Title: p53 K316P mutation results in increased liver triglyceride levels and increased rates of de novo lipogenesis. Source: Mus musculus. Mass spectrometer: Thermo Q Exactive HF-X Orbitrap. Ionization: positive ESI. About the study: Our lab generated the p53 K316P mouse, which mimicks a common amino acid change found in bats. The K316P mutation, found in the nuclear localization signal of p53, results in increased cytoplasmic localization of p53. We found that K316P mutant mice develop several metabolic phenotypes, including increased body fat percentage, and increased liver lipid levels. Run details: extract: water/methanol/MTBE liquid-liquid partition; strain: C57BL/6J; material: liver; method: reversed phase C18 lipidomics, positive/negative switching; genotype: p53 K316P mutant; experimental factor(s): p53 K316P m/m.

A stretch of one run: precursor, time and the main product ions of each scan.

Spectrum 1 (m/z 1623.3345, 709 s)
# >50%
626.5846; 627.5881; 652.6005; 653.6041; 750.5770; 751.5810; 776.5931; 777.5970
# 15-50%
809.6509; 835.6659

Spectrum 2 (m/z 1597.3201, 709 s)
# >50%
626.5847; 627.5886; 750.5771; 751.5807; 809.6504
# 15-50%
146.9818; 184.0734; 810.6541
# <15%
198.0892; 586.5911

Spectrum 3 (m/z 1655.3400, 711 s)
# >50%
184.0734
# <15%
125.0002; 842.6599

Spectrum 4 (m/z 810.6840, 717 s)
# >50%
184.0734; 264.2687; 627.5886
# 15-50%
86.0970; 146.9816; 751.5813
# <15%
125.0000; 252.2678; 282.2799; 626.5834

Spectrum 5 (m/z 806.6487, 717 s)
# >50%
806.6487
# <15%
86.0976; 184.0738; 214.8162; 214.8369; 214.8565; 214.8769

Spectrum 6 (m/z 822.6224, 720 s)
# >50%
822.6224
# 15-50%
184.0739
# <15%
60.9973; 164.0084; 196.0676; 346.9663; 584.5408

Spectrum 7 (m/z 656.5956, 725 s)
# >50%
656.5950
# <15%
60.9935; 99.1293; 516.6930

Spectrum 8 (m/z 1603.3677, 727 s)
# >50%
184.0736
# <15%
125.0001; 185.0770

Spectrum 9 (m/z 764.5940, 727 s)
# >50%
640.6013
# 15-50%
146.9820; 764.5937
# <15%
600.6058

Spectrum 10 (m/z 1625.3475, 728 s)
# >50%
640.6008; 641.6039; 764.5929; 765.5960; 823.6671
# 15-50%
146.9819; 824.6696
# <15%
184.0732; 198.0887; 600.6101

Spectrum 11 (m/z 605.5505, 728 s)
# >50%
57.0706; 81.0704; 95.0860; 605.5481
# 15-50%
69.0706; 71.0862; 83.0861; 85.1017; 97.1015; 109.1016

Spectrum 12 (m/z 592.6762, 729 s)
# >50%
592.6766
# <15%
214.7633; 214.7882; 250.2529; 251.2569; 252.2610; 265.2722

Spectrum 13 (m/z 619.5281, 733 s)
# >50%
264.2687; 619.5264
# 15-50%
265.2722; 282.2794
# <15%
95.0860; 214.7858; 250.2531; 251.2565; 252.2684; 283.2837

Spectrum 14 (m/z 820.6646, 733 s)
# >50%
820.6639
# <15%
60.9981; 131.1532; 184.0733; 264.1187; 505.7025; 640.6027; 658.6120

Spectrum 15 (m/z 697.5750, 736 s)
# >50%
697.5739
# <15%
50.0196; 60.9972; 61.0003; 146.9812; 303.2285; 337.2737; 359.2577; 367.9575; 477.2261

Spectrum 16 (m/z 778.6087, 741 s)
# >50%
654.6161
# 15-50%
146.9818; 778.6080
# <15%
392.3892; 614.6259

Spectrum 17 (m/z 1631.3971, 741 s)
# >50%
184.0734
# <15%
125.0000; 185.0770

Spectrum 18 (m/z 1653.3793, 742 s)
# >50%
654.6161; 655.6196; 778.6084; 779.6117; 837.6823
# 15-50%
146.9818; 838.6855
# <15%
198.0893; 614.6250; 780.6174

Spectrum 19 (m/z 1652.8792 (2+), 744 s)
# >50%
654.6161; 778.6085; 837.6821
# 15-50%
655.6194; 779.6120; 838.6855

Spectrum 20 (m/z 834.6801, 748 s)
# >50%
834.6799
# <15%
60.9984; 86.0973; 127.0751; 184.0734; 203.0542; 654.6147; 672.6329; 736.7049

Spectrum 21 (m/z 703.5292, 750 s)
# >50%
60.9943; 60.9977; 184.0735
# 15-50%
118.8653; 219.8333; 240.9730; 626.3479; 633.3234

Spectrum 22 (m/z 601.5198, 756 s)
# >50%
67.0549; 81.0705; 95.0860; 601.5176
# 15-50%
69.0706; 83.0861; 97.1016; 109.1016; 121.1012; 264.2682

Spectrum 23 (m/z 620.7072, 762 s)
# >50%
620.7073
# 15-50%
264.2687; 265.2720
# <15%
250.2522; 251.2566; 252.2666; 253.2719; 266.2752; 282.2786; 283.2830

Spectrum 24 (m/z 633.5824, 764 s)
# >50%
57.0706; 95.0860; 633.5800
# 15-50%
67.0549; 69.0705; 71.0862; 81.0704; 83.0861; 97.1017; 109.1016

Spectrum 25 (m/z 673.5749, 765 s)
# >50%
673.5730
# <15%
60.9997; 95.0426; 133.9378; 302.1625; 339.2891; 361.2717

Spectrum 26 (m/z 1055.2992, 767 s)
# >50%
73.0474; 225.0427; 239.0949; 299.0615; 355.0700; 359.0288
# 15-50%
91.0578; 167.0554; 300.0623; 356.0698

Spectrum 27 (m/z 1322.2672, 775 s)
# >50%
672.6275

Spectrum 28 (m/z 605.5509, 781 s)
# >50%
95.0860; 605.5486
# 15-50%
57.0706; 69.0705; 71.0862; 81.0705; 83.0861; 85.1017; 97.1017; 109.1015

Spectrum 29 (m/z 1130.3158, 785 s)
# >50%
225.0430; 239.0949; 299.0616; 355.0699; 359.0287
# 15-50%
149.0448; 167.0556; 285.0095; 300.0615; 360.0288

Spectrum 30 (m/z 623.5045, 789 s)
# >50%
67.0549; 81.0704; 91.0547; 93.0704; 95.0860; 337.2732; 623.5018
# 15-50%
79.0548; 109.1014; 119.0858

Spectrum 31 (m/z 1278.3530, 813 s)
# >50%
225.0430; 239.0948; 299.0616; 355.0699; 359.0283
# 15-50%
149.0449; 167.0558; 221.0843; 285.0098; 300.0620

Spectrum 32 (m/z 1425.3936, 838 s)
# >50%
225.0428; 239.0947; 299.0614; 355.0696; 359.0283
# 15-50%
149.0449; 167.0554; 221.0843; 285.0093; 300.0622

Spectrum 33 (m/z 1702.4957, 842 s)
# >50%
573.4879; 575.5038; 601.5192
# 15-50%
121.1013; 547.4716; 549.4882; 550.4911; 574.4915; 576.5065; 602.5223

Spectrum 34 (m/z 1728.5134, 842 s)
# >50%
573.4881; 575.5035; 601.5191
# 15-50%
121.1015; 574.4919; 576.5071; 599.5039; 602.5229
# <15%
135.1171; 549.4893

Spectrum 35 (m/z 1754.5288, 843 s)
# >50%
599.5038; 601.5192
# 15-50%
573.4879; 575.5038; 576.5065; 600.5068; 602.5225
# <15%
121.1015; 135.1167; 263.2367

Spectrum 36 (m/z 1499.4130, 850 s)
# >50%
225.0429; 239.0948; 299.0616; 355.0698; 359.0283
# 15-50%
149.0449; 167.0555; 221.0844; 285.0097; 300.0620

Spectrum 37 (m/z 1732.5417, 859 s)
# >50%
575.5034; 603.5344
# 15-50%
549.4875; 576.5060; 577.5178; 601.5184; 602.5217; 604.5383
# <15%
121.1016; 265.2526

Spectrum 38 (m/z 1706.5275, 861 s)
# >50%
575.5031
# 15-50%
549.4879; 550.4912; 576.5059; 577.5188; 578.5238; 601.5188; 602.5228; 603.5357; 604.5382

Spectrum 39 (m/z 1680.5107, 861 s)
# >50%
549.4882; 575.5038; 576.5080; 577.5196
# 15-50%
121.1017; 135.1169; 550.4927; 578.5234; 603.5349
# <15%
601.5201

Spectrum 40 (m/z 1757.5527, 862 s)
# >50%
601.5190
# 15-50%
575.5035; 577.5189; 603.5346
# <15%
121.1013; 123.1170; 135.1169; 263.2366; 265.2524; 339.2894

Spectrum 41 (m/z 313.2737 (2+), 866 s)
# >50%
313.2739
# 15-50%
57.0706; 71.0862; 85.1017; 95.0860
# <15%
57.0342; 81.0704; 83.0861; 109.1015; 257.2476

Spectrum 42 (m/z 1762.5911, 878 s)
# >50%
603.5355; 604.5386
# 15-50%
577.5198; 578.5236
# <15%
121.1015; 135.1171; 149.1329; 247.2418; 265.2531; 339.2914

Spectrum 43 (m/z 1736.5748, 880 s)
# >50%
577.5191; 603.5349
# 15-50%
578.5223; 604.5389
# <15%
121.1014; 123.1168; 135.1169; 149.1322; 239.2369; 265.2527

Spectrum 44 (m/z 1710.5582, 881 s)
# >50%
577.5189
# 15-50%
551.5026; 578.5220; 603.5345; 604.5382
# <15%
121.1013; 135.1168; 239.2369; 265.2526; 552.5076

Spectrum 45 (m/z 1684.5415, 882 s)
# >50%
551.5028; 577.5192; 578.5222
# 15-50%
552.5069
# <15%
121.1013; 123.1168; 239.2370; 265.2519; 603.5345; 604.5382

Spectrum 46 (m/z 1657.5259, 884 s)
# >50%
551.5035; 577.5192
# <15%
123.1171; 239.2369; 265.2527; 313.2743; 549.4877; 579.5351

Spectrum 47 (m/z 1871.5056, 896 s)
# >50%
225.0429; 239.0948; 299.0617; 359.0285
# 15-50%
149.0449; 167.0555; 221.0844; 285.0095; 300.0621; 355.0700

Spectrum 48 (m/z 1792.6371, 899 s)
# >50%
605.5506
# 15-50%
577.5189; 578.5228; 603.5349; 604.5387; 606.5536; 631.5664; 632.5696
# <15%
135.1169; 265.2524

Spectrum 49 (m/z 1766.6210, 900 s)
# >50%
605.5503
# 15-50%
577.5182; 578.5220; 579.5339; 603.5348; 606.5540; 631.5652
# <15%
265.2539; 604.5384; 632.5717

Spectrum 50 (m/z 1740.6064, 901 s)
# >50%
577.5190; 579.5345; 605.5504
# 15-50%
578.5227; 580.5378; 606.5536
# <15%
121.1014; 265.2524; 551.5008; 603.5344

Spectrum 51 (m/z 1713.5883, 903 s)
# >50%
579.5345
# 15-50%
551.5036; 577.5189; 605.5502
# <15%
123.1170; 137.1328; 239.2370; 265.2525; 267.2680; 578.5206

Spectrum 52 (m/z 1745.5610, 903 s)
# >50%
883.7720; 884.7755
# 15-50%
909.7871; 910.7909
# <15%
599.5031; 601.5178; 605.5500; 627.5307; 857.7524; 858.7609

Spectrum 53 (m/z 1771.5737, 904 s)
# >50%
883.7720; 909.7876; 910.7906
# 15-50%
884.7750
# <15%
599.5009; 605.5494; 625.5165; 627.5316; 935.8032; 936.8069

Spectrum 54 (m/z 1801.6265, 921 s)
# >50%
911.8052; 912.8086
# <15%
605.5496; 627.5326; 629.5472; 655.5623; 885.7932; 886.7908; 937.8212; 938.8242

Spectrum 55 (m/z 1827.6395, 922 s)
# >50%
911.8038; 937.8194; 938.8226
# 15-50%
912.8074
# <15%
625.5170; 627.5320; 633.5824; 655.5648; 963.8365; 964.8376

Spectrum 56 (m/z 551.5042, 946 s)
# >50%
57.0706; 71.0861; 85.1017; 95.0860; 551.5016
# 15-50%
81.0705; 83.0861; 109.1016; 123.1169; 239.2376

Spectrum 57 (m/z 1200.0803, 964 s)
# >50%
1200.0807
# <15%
93.0703; 95.0859; 96.0898; 107.0859; 109.1015; 110.1046; 121.1018; 135.1174; 149.1333

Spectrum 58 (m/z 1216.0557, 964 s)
# >50%
1216.0571
# 15-50%
89.0605; 95.0855; 121.1007; 135.1159; 257.2102; 388.2603; 501.0677
# <15%
102.1279; 266.2260

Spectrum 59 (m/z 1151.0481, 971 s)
# >50%
102.1281
# <15%
302.2065

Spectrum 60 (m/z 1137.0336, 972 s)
# >50%
88.1127
# <15%
302.1638

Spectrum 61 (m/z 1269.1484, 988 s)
# >50%
1269.1478
# <15%
95.0861; 102.1281; 109.1018; 121.1018; 135.1174; 147.1186; 369.3530; 707.0140

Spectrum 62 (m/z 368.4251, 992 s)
# >50%
368.4258
# <15%
60.0814

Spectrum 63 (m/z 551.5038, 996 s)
# >50%
57.0706; 71.0862; 85.1017; 95.0860; 551.5012
# 15-50%
67.0549; 81.0704; 83.0861; 109.1014; 239.2371

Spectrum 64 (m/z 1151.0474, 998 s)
# >50%
102.1281
# <15%
95.0859

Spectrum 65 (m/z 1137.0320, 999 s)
# >50%
88.1126

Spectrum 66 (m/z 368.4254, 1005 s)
# >50%
368.4253
# <15%
60.0814

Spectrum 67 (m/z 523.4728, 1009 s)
# >50%
57.0706; 71.0862; 85.1017; 95.0860; 523.4707
# 15-50%
69.0705; 81.0704; 83.0861; 97.1015; 109.1016

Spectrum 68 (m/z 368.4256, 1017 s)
# >50%
368.4258
# <15%
60.0814

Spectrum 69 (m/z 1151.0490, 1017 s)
# >50%
102.1283
# <15%
302.1615

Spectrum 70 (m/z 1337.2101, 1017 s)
# >50%
1337.2086
# <15%
95.0860; 124.8419; 281.2451; 302.2076; 704.7352

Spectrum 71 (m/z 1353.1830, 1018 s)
# >50%
1353.2021
# 15-50%
302.2073; 407.7621; 705.0134
# <15%
227.1261

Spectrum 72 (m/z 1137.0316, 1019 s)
# >50%
88.1126
# <15%
81.0704; 95.0858; 302.1642; 599.4998; 839.7834

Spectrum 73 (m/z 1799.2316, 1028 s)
# >50%
304.2270
# 15-50%
126.0551; 209.1901; 305.2309; 334.2378; 450.2259; 886.6127; 887.6157
# <15%
335.2415; 560.4293

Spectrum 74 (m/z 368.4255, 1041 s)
# >50%
368.4253
# <15%
60.0814

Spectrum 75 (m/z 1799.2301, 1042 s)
# >50%
304.2274
# 15-50%
126.0553; 209.1905; 305.2307; 334.2383; 450.2257
# <15%
242.0425; 432.2165; 886.6200; 887.6224

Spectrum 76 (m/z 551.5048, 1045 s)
# >50%
57.0707; 71.0862; 85.1018; 95.0861; 551.5021
# 15-50%
81.0705; 83.0862; 97.1017; 109.1016; 239.2368

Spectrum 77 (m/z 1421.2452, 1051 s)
# >50%
296.2380; 727.1988; 904.6098; 995.7900; 1421.2656
# 15-50%
132.0119; 243.2980; 324.7709

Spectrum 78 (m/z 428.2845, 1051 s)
# >50%
428.2841
# <15%
215.7584; 309.2837; 311.2949; 325.3291; 372.2220

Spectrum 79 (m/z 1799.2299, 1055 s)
# >50%
304.2270
# 15-50%
126.0553; 209.1903; 305.2307; 334.2372; 450.2265; 886.6165
# <15%
214.9527; 560.4327; 887.6157

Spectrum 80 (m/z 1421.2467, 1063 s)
# >50%
361.0379; 386.1539; 438.4190; 587.9428; 654.6624; 703.4337

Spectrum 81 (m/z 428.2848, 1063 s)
# >50%
428.2841
# <15%
60.9998; 325.3310; 372.2223

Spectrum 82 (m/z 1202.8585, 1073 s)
# >50%
100.1124; 199.1446; 224.1646; 298.2132; 425.3111
# 15-50%
142.0858; 156.1017; 210.1480; 323.2320; 675.4776

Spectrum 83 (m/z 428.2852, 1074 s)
# >50%
428.2843
# <15%
61.0009; 273.9930; 372.2232

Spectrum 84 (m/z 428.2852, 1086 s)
# >50%
428.2845
# <15%
61.0004; 372.2219

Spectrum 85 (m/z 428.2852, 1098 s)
# >50%
428.2845
# <15%
61.0009; 61.0039; 279.2883; 372.2220

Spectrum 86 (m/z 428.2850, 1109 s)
# >50%
428.2846
# <15%
60.9990; 160.0732; 161.9613; 248.8962; 354.1011; 367.6777; 372.2223

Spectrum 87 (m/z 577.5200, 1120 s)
# >50%
57.0706; 95.0860; 577.5176
# 15-50%
69.0706; 71.0861; 81.0704; 83.0861; 85.1017; 109.1015; 214.9353

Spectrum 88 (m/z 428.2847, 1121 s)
# >50%
428.2845
# <15%
61.0008; 270.7722; 302.1624; 372.2220

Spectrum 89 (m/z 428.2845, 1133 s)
# >50%
428.2843
# <15%
60.9993; 148.0916; 372.2218

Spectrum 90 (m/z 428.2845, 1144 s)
# >50%
428.2846
# <15%
60.9973; 372.2216

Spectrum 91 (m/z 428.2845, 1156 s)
# >50%
428.2845
# <15%
278.8893; 334.3536; 372.2213; 419.9952

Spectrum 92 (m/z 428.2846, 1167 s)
# >50%
428.2843
# <15%
60.9969; 273.3400; 372.2225

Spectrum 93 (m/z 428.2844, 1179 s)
# >50%
428.2842
# <15%
203.2255; 210.0369; 372.2198; 425.9956

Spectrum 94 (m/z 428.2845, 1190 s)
# >50%
428.2844
# <15%
116.9234; 180.0992; 189.0298; 372.2232
